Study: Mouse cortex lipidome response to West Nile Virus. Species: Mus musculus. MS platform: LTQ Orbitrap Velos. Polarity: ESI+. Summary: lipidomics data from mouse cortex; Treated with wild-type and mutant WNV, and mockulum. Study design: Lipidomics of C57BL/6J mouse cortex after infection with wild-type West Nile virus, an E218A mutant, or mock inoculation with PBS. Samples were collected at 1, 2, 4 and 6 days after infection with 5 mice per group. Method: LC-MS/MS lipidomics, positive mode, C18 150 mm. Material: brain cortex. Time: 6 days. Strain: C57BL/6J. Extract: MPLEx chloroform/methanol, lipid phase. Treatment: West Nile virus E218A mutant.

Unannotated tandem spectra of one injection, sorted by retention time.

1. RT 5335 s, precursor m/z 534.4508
s (>33%) | 516.450 / 517.359 / 474.198 / 525.577
m (8-33%) | 449.219 / 452.198 / 475.939 / 499.405 / 475.023 / 447.272 / 453.103 / 423.299 / 343.232 / 461.365 / 490.370 / 370.182 / 268.089 / 472.373
w (<8%) | 253.208 / 262.011 / 471.536 / 404.951 / 429.022 / 430.212 / 498.793 / 491.208 / 446.297 / 460.425 / 436.278 / 313.366 / 432.183 / 269.037 / 349.180 / 378.259 / 327.193 / 334.676

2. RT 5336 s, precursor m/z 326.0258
s (>33%) | 266.009 / 266.995
m (8-33%) | 308.183 / 307.163 / 284.136 / 309.144
w (<8%) | 281.193 / 278.987 / 237.192 / 269.132 / 267.995 / 235.266 / 125.843 / 229.200 / 269.945 / 184.076 / 254.109 / 109.114 / 241.062 / 129.039 / 295.223 / 248.139 / 222.032

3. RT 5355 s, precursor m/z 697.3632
s (>33%) | 599.473
m (8-33%) | 680.265 / 323.335 / 311.235 / 577.577
w (<8%) | 637.241 / 678.681 / 305.379 / 340.047 / 609.346

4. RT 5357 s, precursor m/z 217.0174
s (>33%) | 199.104 / 157.140 / 173.160
m (8-33%) | 175.095 / 200.090 / 156.097 / 155.003 / 158.065 / 115.092
w (<8%) | 85.065 / 171.114 / 159.187 / 130.172 / 145.149 / 161.122 / 160.167 / 107.092

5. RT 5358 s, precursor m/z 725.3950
s (>33%) | 627.541
m (8-33%) | 351.359 / 707.282 / 681.478 / 708.364 / 605.515
w (<8%) | 364.340 / 626.485 / 682.641 / 665.455 / 666.711 / 643.373 / 333.312 / 640.090 / 365.257 / 339.806

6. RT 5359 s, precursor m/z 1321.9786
s (>33%) | 1321.978
m (8-33%) | 1297.831
w (<8%) | 156.936 / 390.809 / 178.227 / 668.042 / 723.000 / 537.519 / 190.821 / 361.929 / 229.808 / 548.548 / 620.465 / 547.982 / 420.137 / 220.858

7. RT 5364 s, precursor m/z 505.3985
s (>33%) | 487.427
m (8-33%) | 445.438 / 488.408 / 463.318 / 447.281 / 496.879 / 461.302 / 417.365 / 403.484 / 431.333 / 451.801 / 423.179
w (<8%) | 443.342 / 429.403 / 444.651 / 207.199 / 473.380 / 478.221 / 287.116 / 333.317 / 237.265 / 275.332 / 420.242 / 373.133 / 424.079 / 362.364 / 448.125 / 421.279 / 489.284 / 459.537 / 469.554 / 470.291 / 283.103 / 393.418 / 291.194 / 367.288

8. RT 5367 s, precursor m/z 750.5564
s (>33%) | 390.258 / 609.606 / 732.484 / 652.440 / 707.671 / 365.224 / 364.261 / 361.256
m (8-33%) | 665.158 / 366.342 / 663.369 / 691.947 / 387.356 / 690.404 / 665.937 / 617.546 / 598.355 / 643.504 / 689.693 / 389.376 / 668.132 / 646.129 / 714.601 / 653.520 / 706.931 / 565.435 / 362.068 / 600.025 / 563.307 / 519.452
w (<8%) | 486.043 / 721.800 / 432.373 / 184.127 / 268.219 / 386.360

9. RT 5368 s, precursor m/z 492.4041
s (>33%) | 447.323 / 474.248
m (8-33%) | 475.265 / 432.324 / 270.256 / 456.397
w (<8%) | 407.069 / 434.165 / 410.053 / 418.461 / 386.095 / 484.094 / 435.244 / 349.235 / 405.169 / 441.324 / 431.525 / 446.409 / 357.139 / 448.191 / 449.251 / 376.229 / 377.329 / 430.298 / 394.248 / 365.352

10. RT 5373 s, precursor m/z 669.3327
s (>33%) | 311.233 / 295.299 / 652.352 / 650.816 / 283.267
m (8-33%) | 609.200 / 571.456 / 651.552 / 610.922 / 584.047 / 550.829 / 312.219 / 339.928 / 635.705 / 586.557 / 634.505 / 525.403 / 539.383 / 481.571 / 610.018 / 531.430 / 279.112 / 489.394 / 381.148 / 587.468 / 554.639 / 391.114 / 511.444 / 379.332 / 515.379
w (<8%) | 364.323 / 607.391 / 621.370 / 439.363 / 431.317 / 305.260

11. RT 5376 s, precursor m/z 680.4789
s (>33%) | 662.477 / 663.441 / 624.357
m (8-33%) | 620.418 / 595.351 / 598.236 / 622.424 / 608.459 / 512.320 / 550.413 / 568.139 / 619.363 / 498.923 / 606.560 / 515.769
w (<8%) | 638.320 / 575.363 / 637.433 / 396.057 / 650.381 / 450.229 / 621.239 / 603.406 / 585.440 / 607.225 / 636.399 / 537.088 / 174.173 / 297.120 / 664.564 / 605.638 / 164.114 / 412.953 / 347.283 / 423.445 / 325.255

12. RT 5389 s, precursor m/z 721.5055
s (>33%) | 721.502 / 703.536 / 661.462 / 636.228
m (8-33%) | 623.525 / 580.906 / 638.991 / 702.721 / 647.502 / 694.451 / 606.698 / 633.532 / 579.427 / 704.606 / 665.663
w (<8%) | 649.503 / 184.181 / 639.659 / 617.219 / 397.356 / 464.206 / 597.188 / 650.297 / 637.200 / 438.304 / 415.377 / 548.368 / 421.054 / 684.993 / 557.432 / 676.559 / 592.732 / 551.636 / 295.231 / 641.715 / 307.033

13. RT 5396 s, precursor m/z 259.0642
s (>33%) | 241.121 / 213.099
m (8-33%) | 217.087 / 240.296 / 156.983 / 163.069 / 199.082 / 215.093 / 242.061 / 175.088 / 203.130 / 227.045 / 177.105 / 185.127 / 222.097 / 156.155
w (<8%) | 140.074 / 225.094 / 214.205 / 147.035 / 120.994 / 173.186 / 247.005 / 195.167 / 172.096 / 229.280 / 139.115 / 153.081 / 188.076 / 231.239 / 144.172 / 201.043 / 159.105

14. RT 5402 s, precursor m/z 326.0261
s (>33%) | 266.989 / 266.005
m (8-33%) | 224.978
w (<8%) | 223.978

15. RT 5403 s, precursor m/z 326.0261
s (>33%) | 265.928
m (8-33%) | 267.039 / 308.187 / 307.212 / 284.134 / 252.202 / 309.314
w (<8%) | 291.246 / 179.228 / 249.738 / 219.191 / 282.214 / 238.228 / 290.232 / 271.269 / 283.193 / 137.106 / 213.192 / 257.202 / 285.185
